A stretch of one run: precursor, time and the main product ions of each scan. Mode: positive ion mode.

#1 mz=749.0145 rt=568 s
Mass	int
99.0798	6
117.0772	6
137.1093	10
166.0885	7
175.1312	8
214.1357	8
283.2652	7
357.2334	6
696.7964	7
745.5032	54
745.8372	47
746.0209	10
746.0837	7
746.1747	44
746.5077	24
746.8403	13
747.0363	11
749.0161	100

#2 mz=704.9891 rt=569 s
Mass	int
117.0921	6
210.1350	6
243.1594	6
264.1786	5
265.1644	6
283.2637	17
291.2156	6
313.2904	5
365.2457	6
389.2594	6
446.2924	6
648.4424	10
649.0973	8
702.0120	6
702.5159	11
703.0219	8
703.4312	6
704.9891	100

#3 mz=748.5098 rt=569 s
Mass	int
89.0586	8
108.0877	14
117.0945	9
166.1433	8
283.2620	10
418.2997	9
696.7976	11
697.4705	8
745.1635	11
745.5032	63
745.8406	100
746.0349	25
746.1702	40
746.5095	44
746.5882	13
746.7775	8
746.8286	14
748.5150	94

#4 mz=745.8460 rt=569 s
Mass	int
99.0788	13
117.0913	11
173.1163	10
175.1385	11
222.1528	9
233.1723	17
283.2611	17
393.2723	8
409.2317	8
676.8516	9
679.4471	14
724.1456	8
743.0269	9
743.4449	10
743.5068	9
743.5447	10
743.5800	13
745.8397	100

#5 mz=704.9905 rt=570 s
Mass	int
81.0304	4
108.0840	7
133.0895	7
156.1007	4
215.1573	4
270.8583	4
283.2693	5
405.2444	4
424.2834	4
672.7543	4
682.4647	8
687.5862	4
701.5560	6
701.9686	7
702.0106	18
702.5083	32
702.9878	6
704.9900	100

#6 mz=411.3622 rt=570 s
Mass	int
107.0808	4
113.1086	4
121.0649	4
121.1026	4
123.0775	6
135.1232	4
142.0969	4
145.0690	6
147.1211	4
149.0976	4
170.9690	4
190.9111	7
245.2196	6
257.2212	4
363.2147	4
364.9795	4
409.2211	6
411.3589	100

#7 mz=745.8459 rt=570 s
Mass	int
115.0813	8
117.0894	18
137.1073	10
175.1391	13
215.1476	14
227.1317	11
244.1635	10
291.2158	9
554.3688	9
709.4592	9
742.0178	9
742.5166	12
742.5829	13
743.4680	8
743.6039	18
743.8630	8
744.1906	22
745.8444	100

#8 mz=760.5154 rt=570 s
Mass	int
87.0437	11
117.0897	7
139.0694	7
159.1391	7
351.7351	9
402.4710	9
432.2740	7
447.2877	9
462.2989	10
508.0189	7
666.4514	7
682.5014	8
699.9879	7
737.4903	11
757.5612	10
757.6317	8
758.5297	8
760.5129	100

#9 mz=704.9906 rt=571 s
Mass	int
99.0791	10
117.0925	11
133.0801	6
175.1352	6
233.1688	7
266.1841	7
283.2592	13
284.2699	7
301.1651	6
380.2374	6
621.4256	6
702.0223	11
702.5187	14
702.7316	7
702.7951	7
703.0170	11
703.1354	6
704.9873	100

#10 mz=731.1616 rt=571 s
Mass	int
117.0904	16
173.1183	15
175.1308	20
202.1262	17
203.1558	18
233.1717	19
361.2268	20
389.2578	28
429.2878	22
447.2947	16
486.2414	17
727.5098	64
728.0103	30
728.4980	23
729.0089	18
729.5097	23
729.5864	31
731.1585	100

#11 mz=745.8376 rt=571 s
Mass	int
100.0828	8
115.0522	9
176.1337	8
268.9335	11
283.2646	11
302.7039	9
305.8912	11
364.2602	9
388.9294	8
478.3088	8
554.3823	8
660.9687	9
696.8036	9
742.5295	10
743.5342	9
743.8453	10
744.1968	10
745.8383	100

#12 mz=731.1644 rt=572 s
Mass	int
87.0457	19
108.0859	18
115.0762	34
137.1085	17
157.1284	21
185.1171	19
233.1742	17
282.1793	15
424.8050	16
581.4750	15
727.0161	17
727.5015	55
727.7410	19
728.1876	18
728.8050	18
729.1638	21
729.5482	21
731.1605	100

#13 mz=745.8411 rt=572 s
Mass	int
99.0807	6
101.0975	6
117.0893	6
157.1187	6
175.1396	10
233.1704	11
377.2098	8
395.2669	8
467.3092	11
486.3461	6
637.4116	7
680.4418	6
742.4748	7
742.6019	11
743.0159	9
743.5486	7
744.2053	9
745.8357	100

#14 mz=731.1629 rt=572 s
Mass	int
81.0334	6
99.0813	7
117.0871	5
166.1304	10
173.1217	6
195.1492	6
224.1766	6
233.1760	6
283.2627	7
323.2206	5
447.2869	5
680.4559	6
727.4744	8
727.5141	14
728.0037	24
729.1724	11
729.5863	6
731.1628	100

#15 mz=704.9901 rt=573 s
Mass	int
102.0658	6
108.0851	7
117.0901	19
215.1459	13
221.0002	7
242.9149	6
291.8574	7
665.4474	6
690.7178	6
701.4719	17
701.8181	24
702.0162	16
702.1488	20
702.4988	11
703.0069	7
703.3956	7
703.4852	11
704.9904	100

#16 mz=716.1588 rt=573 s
Mass	int
117.0903	15
157.1249	23
166.1354	18
175.1323	31
186.1207	21
197.0779	14
198.1386	15
215.1485	13
216.1545	13
273.1575	12
277.8934	12
317.8958	13
336.2017	14
364.9110	13
553.3671	13
682.4631	15
713.5157	24
716.1482	100

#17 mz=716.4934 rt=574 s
Mass	int
81.0304	7
87.0438	14
101.0981	10
108.0854	9
117.0906	10
166.1295	11
186.1256	22
233.1788	12
301.7042	10
316.2121	9
349.2894	8
389.2428	7
391.2530	8
419.3814	8
679.4880	8
708.8518	7
714.9604	8
716.4893	100

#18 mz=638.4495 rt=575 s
Mass	int
94.0403	6
117.0899	5
179.0058	5
207.1592	5
279.2206	5
283.2629	14
321.2583	5
323.0882	8
357.2509	7
387.2123	6
635.1481	5
635.3931	6
635.4415	6
635.5218	11
635.5558	10
635.9776	6
636.4332	7
638.4471	100

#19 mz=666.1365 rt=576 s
Mass	int
101.0907	25
117.0899	31
119.0875	26
215.1452	34
223.1011	23
244.1656	34
306.2162	25
331.2049	27
380.2514	23
383.2645	25
448.3023	34
498.0908	23
581.4678	22
621.4253	28
662.4776	29
663.4656	100
663.5574	23
664.4654	78

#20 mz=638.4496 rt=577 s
Mass	int
95.0852	2
157.1235	2
177.1224	2
225.1074	2
244.1668	2
283.2641	5
334.2033	2
409.3856	3
418.8945	2
469.3275	3
501.2589	2
503.2617	3
570.8070	3
635.4338	6
635.9695	14
636.4755	13
636.5417	3
638.4450	100

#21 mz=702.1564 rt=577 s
Mass	int
117.0890	59
133.0859	19
195.1496	16
264.1999	15
273.1857	29
281.8536	13
283.2694	25
305.8713	14
333.1729	13
375.9323	14
397.9429	14
585.4233	13
649.2305	15
699.4282	15
699.4949	16
699.6761	15
700.5055	22
702.1480	100

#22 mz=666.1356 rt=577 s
Mass	int
99.0788	41
117.0892	65
215.1541	26
236.9855	25
248.1673	38
367.2489	27
371.2252	28
409.2613	28
447.2960	39
468.3081	25
563.3712	38
583.2971	38
621.4188	30
622.4142	25
629.9712	31
663.4594	100
664.4197	28
664.4581	32

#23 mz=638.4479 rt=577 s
Mass	int
86.0627	3
141.1105	3
167.1116	3
233.1738	3
237.1571	2
251.1580	2
255.0805	3
283.2619	11
284.2748	4
372.7437	3
408.2429	3
447.2704	3
620.5892	4
635.4260	3
635.9735	11
636.4078	3
636.4683	9
638.4476	100

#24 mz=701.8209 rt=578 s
Mass	int
81.0723	49
87.0427	67
99.0790	69
108.0870	100
133.0800	51
137.1060	90
200.1370	73
215.1504	64
241.8228	61
253.8374	52
254.1729	49
282.2796	49
323.3998	57
339.2611	60
398.2296	63
447.8417	55
554.3674	66
605.4069	61

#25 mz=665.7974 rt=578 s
Mass	int
113.0955	12
175.1303	16
193.7739	13
233.1721	14
267.1756	36
291.2140	17
358.2029	13
400.7720	13
438.2845	17
505.3340	25
552.3374	12
563.3714	16
589.2411	13
638.4380	13
638.9449	19
640.9212	21
663.4144	16
663.4635	100

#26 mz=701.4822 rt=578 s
Mass	int
117.0907	76
166.1312	100
175.1270	61
180.1969	44
215.1453	68
224.1819	47
233.1882	84
251.1828	44
305.8704	47
342.2428	54
378.3102	49
487.3227	56
505.3467	46
563.3767	92
616.9349	44
660.1729	52
698.4152	47
699.5872	47

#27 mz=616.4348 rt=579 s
Mass	int
228.9100	15
229.9233	18
245.9385	21
247.9321	19
265.9526	14
267.9422	15
269.9395	30
274.9332	19
289.9463	19
353.9524	14
373.9683	17
393.9706	38
455.9875	21
475.9933	34
477.9900	28
540.0067	76
558.0139	39
616.4343	100

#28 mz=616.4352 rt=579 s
Mass	int
227.9249	14
228.9106	23
229.9212	22
245.9404	21
246.9228	24
247.9327	17
269.9371	15
289.9403	20
331.9557	28
349.9683	20
393.9816	22
413.9756	19
455.9820	13
475.9924	31
477.9933	14
540.0070	31
558.0101	15
616.4329	100

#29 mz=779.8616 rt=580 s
Mass	int
101.0929	8
108.0902	9
157.1254	18
221.1426	8
330.8831	9
339.3322	9
344.7615	8
457.3244	11
490.8109	8
621.4222	8
709.4713	8
749.5041	8
768.2130	8
770.9866	8
777.5342	20
778.0460	10
778.2100	15
779.8617	100

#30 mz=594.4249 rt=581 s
Mass	int
99.0783	8
134.0573	10
137.0600	8
173.1052	8
179.0288	9
237.1142	14
247.0484	8
257.1298	8
297.1224	8
310.3110	9
322.2302	13
339.2690	8
465.2603	8
522.2009	8
591.4483	15
591.9549	15
592.4352	9
594.4207	100
